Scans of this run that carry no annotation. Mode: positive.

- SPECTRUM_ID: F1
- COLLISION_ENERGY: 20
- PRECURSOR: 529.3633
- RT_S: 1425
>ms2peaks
    58.923, 148
    83.905, 148
    92.004, 148
    121.061, 820
    157.042, 148
    177.854, 148
    237.752, 148
    261.974, 558
    273.208, 1000
    274.800, 394
    280.210, 148
    282.041, 377
    305.923, 148
    370.852, 148
    389.250, 148
    403.240, 754
    405.767, 721
    424.506, 148
    485.046, 148
    489.452, 148
    519.117, 148

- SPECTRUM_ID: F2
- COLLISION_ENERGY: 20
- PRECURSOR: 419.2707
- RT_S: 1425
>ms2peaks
    41.042, 487
    56.941, 224
    57.069, 908
    105.055, 118
    117.969, 118
    193.231, 118
    194.867, 118
    221.876, 118
    289.034, 118
    323.230, 118
    384.006, 118
    419.266, 1000

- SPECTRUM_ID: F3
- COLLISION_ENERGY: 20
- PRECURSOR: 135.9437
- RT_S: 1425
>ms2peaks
    48.999, 1000
    70.961, 1000
    102.071, 1000
    127.847, 1000

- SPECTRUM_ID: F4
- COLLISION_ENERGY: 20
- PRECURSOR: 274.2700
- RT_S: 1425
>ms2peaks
    61.038, 274
    88.066, 54
    126.090, 54
    158.895, 54
    158.974, 310
    173.035, 214
    194.995, 220
    206.075, 54
    213.198, 54
    213.949, 250
    255.250, 262
    274.266, 1000

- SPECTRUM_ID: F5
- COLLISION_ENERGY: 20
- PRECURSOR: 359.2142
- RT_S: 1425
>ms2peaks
    59.888, 138
    69.936, 138
    77.886, 138
    136.167, 138
    154.043, 138
    185.922, 477
    193.020, 138
    242.957, 138
    257.838, 138
    267.312, 138
    281.031, 554
    334.764, 138
    343.164, 646
    359.217, 1000

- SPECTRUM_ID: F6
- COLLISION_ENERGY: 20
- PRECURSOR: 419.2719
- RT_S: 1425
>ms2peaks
    78.101, 184
    80.947, 837
    126.872, 184
    134.894, 184
    140.013, 184
    159.028, 184
    200.135, 184
    200.967, 184
    206.152, 184
    208.960, 184
    247.782, 184
    250.745, 184
    255.140, 347
    283.855, 571
    307.242, 184
    351.233, 184
    358.909, 184
    369.681, 184
    371.930, 184
    382.858, 1000
    386.029, 184

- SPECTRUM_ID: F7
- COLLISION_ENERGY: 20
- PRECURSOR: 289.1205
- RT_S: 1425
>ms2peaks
    45.033, 360
    69.067, 400
    70.071, 180
    99.998, 180
    118.982, 180
    134.055, 180
    136.182, 180
    137.123, 180
    153.817, 180
    172.952, 1000
    174.033, 520
    203.948, 180
    205.989, 940
    226.815, 180
    244.178, 180
    262.151, 180

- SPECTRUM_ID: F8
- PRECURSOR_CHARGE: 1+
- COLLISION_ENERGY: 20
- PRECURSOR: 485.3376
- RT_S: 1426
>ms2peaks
    43.950, 138
    45.033, 861
    65.980, 138
    82.115, 138
    121.062, 554
    133.083, 1000
    135.834, 138
    165.088, 569
    172.950, 154
    205.994, 877
    209.114, 354
    209.865, 138
    211.018, 138
    224.900, 138
    262.319, 138
    309.035, 138
    359.205, 308
    360.203, 385
    364.049, 138
    366.181, 138
    375.248, 308
    385.794, 138
    394.131, 138
    463.469, 138
    467.022, 138
    472.767, 138

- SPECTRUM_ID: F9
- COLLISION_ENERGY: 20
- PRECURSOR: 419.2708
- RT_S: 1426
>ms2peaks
    89.002, 99
    105.859, 99
    116.852, 99
    161.152, 99
    170.048, 99
    180.886, 99
    204.842, 341
    212.849, 99
    260.855, 99
    299.772, 583
    299.842, 231
    352.937, 99
    366.163, 99
    395.130, 99
    413.305, 99
    419.273, 1000

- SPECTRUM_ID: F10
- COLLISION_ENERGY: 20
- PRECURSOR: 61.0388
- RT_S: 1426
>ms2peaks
    51.384, 1000

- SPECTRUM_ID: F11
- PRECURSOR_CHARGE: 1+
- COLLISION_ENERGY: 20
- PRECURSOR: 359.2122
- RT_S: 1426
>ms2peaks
    52.072, 170
    114.900, 170
    163.975, 792
    172.864, 1000
    174.176, 170
    207.106, 547
    216.164, 170
    223.020, 170
    238.002, 868
    265.767, 170
    294.683, 170
    326.664, 170
    328.744, 170
    339.827, 170
    345.691, 170
    359.213, 792

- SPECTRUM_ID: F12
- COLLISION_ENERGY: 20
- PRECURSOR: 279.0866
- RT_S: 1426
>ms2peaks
    55.054, 229
    55.932, 284
    56.941, 1000
    64.091, 49
    71.952, 169
    85.110, 49
    87.920, 224
    97.968, 49
    100.940, 191
    103.969, 49
    104.947, 219
    114.957, 219
    114.977, 224
    116.976, 251
    117.934, 273
    118.965, 49
    127.166, 49
    130.976, 437
    132.965, 273
    135.941, 186
    136.948, 71
    142.978, 240
    158.972, 574
    160.987, 164
    172.015, 251
    174.008, 306
    191.990, 93
    209.997, 224
    217.808, 49
    218.018, 213
    238.045, 142
    264.196, 49

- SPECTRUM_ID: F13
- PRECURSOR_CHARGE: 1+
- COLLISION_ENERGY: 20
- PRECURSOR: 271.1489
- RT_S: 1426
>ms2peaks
    45.033, 1000
    46.016, 41
    105.854, 41
    116.959, 174
    139.183, 41
    147.013, 41
    152.905, 142
    154.059, 41
    254.245, 239
    258.186, 41

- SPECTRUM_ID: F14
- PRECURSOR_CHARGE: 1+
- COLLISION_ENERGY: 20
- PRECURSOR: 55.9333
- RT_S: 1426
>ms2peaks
    40.551, 205
    41.152, 205
    55.933, 1000

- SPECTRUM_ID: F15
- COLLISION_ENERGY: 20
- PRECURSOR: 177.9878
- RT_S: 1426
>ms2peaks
    47.703, 290
    62.439, 290
    63.850, 290
    107.305, 290
    114.954, 1000
    129.770, 290
    135.523, 290
    151.411, 290
    170.032, 290

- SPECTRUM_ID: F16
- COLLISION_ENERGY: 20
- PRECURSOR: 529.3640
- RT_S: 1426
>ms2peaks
    42.929, 250
    57.069, 1000
    90.004, 250
    91.875, 250
    106.078, 250
    107.046, 250
    125.946, 250
    129.949, 250
    140.024, 250
    183.023, 250
    185.947, 250
    237.113, 250
    274.019, 250
    288.692, 250
    315.177, 667
    316.182, 917
    322.931, 250
    345.661, 250
    384.807, 250
    394.296, 250
    411.256, 250
    418.903, 250
    424.350, 250
    460.166, 250
    473.231, 250
    511.656, 500

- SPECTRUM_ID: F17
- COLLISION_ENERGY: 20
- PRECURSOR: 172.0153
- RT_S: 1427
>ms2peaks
    50.079, 1000
    52.690, 1000
    54.337, 1000
    56.395, 1000
    59.661, 1000
    60.392, 1000
    64.805, 1000
    72.515, 1000
    75.326, 1000
    104.219, 1000
    109.325, 1000
    121.516, 1000
    129.570, 1000
    138.568, 1000
    141.396, 1000
    145.231, 1000
    150.397, 1000

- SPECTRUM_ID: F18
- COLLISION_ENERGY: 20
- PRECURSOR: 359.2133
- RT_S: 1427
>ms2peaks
    52.015, 134
    60.001, 134
    60.898, 134
    80.926, 134
    106.034, 134
    125.977, 134
    145.049, 761
    159.909, 597
    163.873, 134
    165.796, 134
    192.838, 134
    196.915, 403
    219.798, 134
    219.892, 254
    236.102, 134
    240.106, 134
    300.011, 134
    301.068, 254
    359.215, 1000

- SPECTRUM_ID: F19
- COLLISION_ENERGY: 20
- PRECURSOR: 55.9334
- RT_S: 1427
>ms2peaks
    42.168, 102
    50.079, 102
    53.568, 102
    55.933, 1000

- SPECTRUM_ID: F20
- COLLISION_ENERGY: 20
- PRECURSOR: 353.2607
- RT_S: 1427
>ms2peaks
    49.068, 409
    59.955, 409
    75.052, 409
    80.946, 409
    106.926, 409
    109.046, 409
    143.976, 409
    173.803, 409
    175.190, 409
    219.877, 409
    220.839, 591
    244.999, 409
    340.900, 1000

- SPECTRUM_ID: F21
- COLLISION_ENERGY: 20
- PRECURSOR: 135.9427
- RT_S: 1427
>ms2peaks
    55.041, 1000
    63.977, 1000
    86.868, 1000
    89.097, 1000
    110.099, 1000

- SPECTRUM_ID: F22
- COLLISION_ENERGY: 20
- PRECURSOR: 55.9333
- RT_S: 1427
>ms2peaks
    49.507, 67
    55.933, 1000

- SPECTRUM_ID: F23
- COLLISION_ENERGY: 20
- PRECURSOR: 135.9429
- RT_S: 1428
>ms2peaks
    44.991, 1000
    51.902, 196
    75.905, 196
    105.869, 196
    129.048, 196

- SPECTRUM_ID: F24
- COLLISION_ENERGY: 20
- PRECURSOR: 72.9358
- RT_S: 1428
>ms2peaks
    45.033, 634
    55.649, 127
    55.933, 1000
    66.256, 127
    72.936, 394

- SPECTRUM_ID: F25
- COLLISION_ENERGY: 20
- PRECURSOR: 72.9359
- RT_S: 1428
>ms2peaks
    44.950, 93
    47.313, 93
    55.934, 1000
    72.936, 268

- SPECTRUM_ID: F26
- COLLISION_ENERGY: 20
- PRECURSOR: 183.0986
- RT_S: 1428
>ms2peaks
    45.033, 1000
    53.037, 894
    71.885, 120
    99.970, 120

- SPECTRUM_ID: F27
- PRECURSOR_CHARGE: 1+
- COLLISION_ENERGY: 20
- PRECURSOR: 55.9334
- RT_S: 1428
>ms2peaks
    47.834, 66
    55.933, 1000

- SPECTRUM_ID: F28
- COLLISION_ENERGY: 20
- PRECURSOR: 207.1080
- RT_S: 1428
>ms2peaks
    41.040, 1000
    50.016, 257
    86.012, 257
    99.996, 257
    115.913, 257

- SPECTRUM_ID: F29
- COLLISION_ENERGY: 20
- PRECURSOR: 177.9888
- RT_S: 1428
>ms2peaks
    46.933, 127
    48.988, 127
    116.957, 127
    124.125, 127
    124.953, 127
    139.010, 127
    143.042, 1000
    162.099, 127
    164.068, 127
    164.955, 127

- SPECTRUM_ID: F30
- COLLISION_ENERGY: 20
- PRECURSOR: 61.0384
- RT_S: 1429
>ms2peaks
    41.176, 214
    42.923, 214
    43.559, 214
    43.715, 214
    44.013, 1000
    46.189, 214
    46.761, 214
    54.420, 214

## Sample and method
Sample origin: Homo sapiens
Instrument: Bruker TIMS tof MS
Extract: untreated raw urine
Material: urine
Sample: chromatography: Reversed phase; Bruker Intensity Solo 1.8 C18-2 (2.1 × 100 mm 1.8 μm 90 Å); factor: Metabolite peak Area; sample source: Urine
Project: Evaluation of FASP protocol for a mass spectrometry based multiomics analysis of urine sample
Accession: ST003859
